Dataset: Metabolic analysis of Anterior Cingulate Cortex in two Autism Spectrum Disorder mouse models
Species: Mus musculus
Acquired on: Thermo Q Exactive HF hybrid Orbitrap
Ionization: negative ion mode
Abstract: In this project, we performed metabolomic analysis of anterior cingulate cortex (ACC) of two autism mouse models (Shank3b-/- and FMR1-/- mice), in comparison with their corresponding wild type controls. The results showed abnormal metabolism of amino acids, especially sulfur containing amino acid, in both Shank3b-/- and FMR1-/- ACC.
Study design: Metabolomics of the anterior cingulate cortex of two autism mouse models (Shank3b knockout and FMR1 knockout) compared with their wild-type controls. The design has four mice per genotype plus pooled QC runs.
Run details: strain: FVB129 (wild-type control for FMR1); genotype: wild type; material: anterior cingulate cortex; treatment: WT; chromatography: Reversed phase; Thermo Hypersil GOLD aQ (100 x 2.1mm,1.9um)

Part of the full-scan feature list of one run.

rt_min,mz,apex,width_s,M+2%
15.08,568.4825,3.1e5,3,-
15.08,287.2224,2.7e5,16,-
15.08,889.6292,2.6e5,21,-
15.08,424.1931,1.9e5,4,-
15.08,381.1601,1.8e5,14,-
15.08,730.4286,1.7e5,8,-
15.08,459.1376,1.7e5,71,-
15.08,665.3938,1.3e5,8,-
15.09,636.3537,6.2e5,15,-
15.09,346.2476,4.3e5,15,-
15.09,886.5097,4.0e5,27,-
15.09,785.4103,3.0e5,8,-
15.09,115.8985,2.4e5,40,-
15.09,827.4920,2.0e5,10,-
15.11,930.5006,3.9e5,32,-
15.11,620.3586,3.4e5,20,-
15.11,465.1633,3.1e5,3,-
15.11,868.4994,3.0e5,21,-
15.11,650.3689,2.9e5,10,-
15.11,704.3798,2.5e5,11,-
15.11,658.3734,1.9e5,12,-
15.12,419.2444,3.4e5,15,-
15.12,418.2475,2.8e5,14,-
15.12,389.2521,2.2e5,15,-
15.12,648.3897,1.9e5,13,-
15.12,832.6108,1.8e5,21,-
15.12,765.3843,1.7e5,3,-
15.12,242.1766,1.7e5,9,-
15.12,672.3900,1.6e5,35,-
15.12,646.3743,1.5e5,17,-
15.12,630.3042,1.5e5,5,-
15.12,363.2400,1.4e5,14,-
15.14,652.3848,4.9e5,6,-
15.14,870.5156,3.4e5,24,-
15.14,676.3486,2.4e5,6,-
15.14,912.4898,2.3e5,26,-
15.14,654.3633,2.0e5,4,-
15.14,652.3500,2.0e5,8,-
15.14,692.3795,1.4e5,6,-
15.14,390.2692,1.3e5,4,-
15.14,645.4576,1.1e5,9,-
15.14,820.6049,1.1e5,17,-
15.14,115.9258,1.1e5,19,-
15.15,431.1551,5.8e5,15,-
15.15,506.3264,4.9e5,5,-
15.15,774.5461,2.5e5,11,-
15.15,301.2382,1.7e5,13,-
15.15,422.2393,1.6e5,12,-
15.15,702.3650,1.5e5,7,-
15.15,162.9348,9.4e4,7,-
15.17,489.2477,4.8e5,13,-
15.17,878.5009,3.6e5,18,-
15.17,420.2433,3.0e5,19,-
15.17,299.2597,3.0e5,19,-
15.17,430.1586,2.9e5,14,-
15.17,666.4004,2.8e5,9,-
15.17,724.5313,2.5e5,10,-
15.17,622.3740,2.2e5,7,-
15.17,608.3583,2.0e5,9,-
15.17,217.8543,2.0e5,27,-
15.17,388.1492,1.8e5,12,-
15.17,378.2326,1.6e5,12,-
15.17,143.9255,1.4e5,57,-
15.17,345.1387,1.4e5,10,-
15.17,486.2581,1.4e5,11,-
15.17,533.2554,1.3e5,11,-
15.17,690.3641,1.2e5,6,-
15.17,391.2891,1.0e5,14,-
15.19,488.2510,6.1e5,14,-
15.19,375.2365,3.5e5,15,-
15.19,723.3752,3.1e5,8,-
15.19,838.5636,2.8e5,23,-
15.19,725.3904,2.7e5,6,-
15.19,676.3836,2.5e5,13,-
15.19,560.3370,2.4e5,13,-
15.19,641.2411,2.0e5,8,-
15.19,462.2552,1.7e5,14,-
15.19,435.1341,1.7e5,19,-
15.19,546.2841,1.6e5,7,-
15.19,606.3433,1.3e5,9,-
15.19,638.3688,1.3e5,6,-
15.19,434.2597,1.2e5,13,-
15.19,320.0615,1.1e5,17,-
15.19,853.5087,1.0e5,4,-
15.19,778.5990,1.0e5,6,-
15.19,502.2680,9.4e4,9,-
15.19,756.5932,9.3e4,10,-
15.19,268.0137,7.8e4,16,-
15.20,567.4759,4.3e5,5,-
15.20,487.2545,4.0e5,13,-
15.20,888.6258,3.4e5,34,-
15.20,680.4160,3.0e5,6,-
15.20,602.3486,3.0e5,10,-
15.20,226.1818,2.3e5,4,-
15.20,620.3939,1.8e5,6,-
15.20,532.2578,1.7e5,13,-
15.20,423.2354,1.1e5,10,-
15.20,910.5546,1.0e5,11,-
15.22,736.4066,4.4e5,10,-
15.22,606.3795,4.0e5,7,-
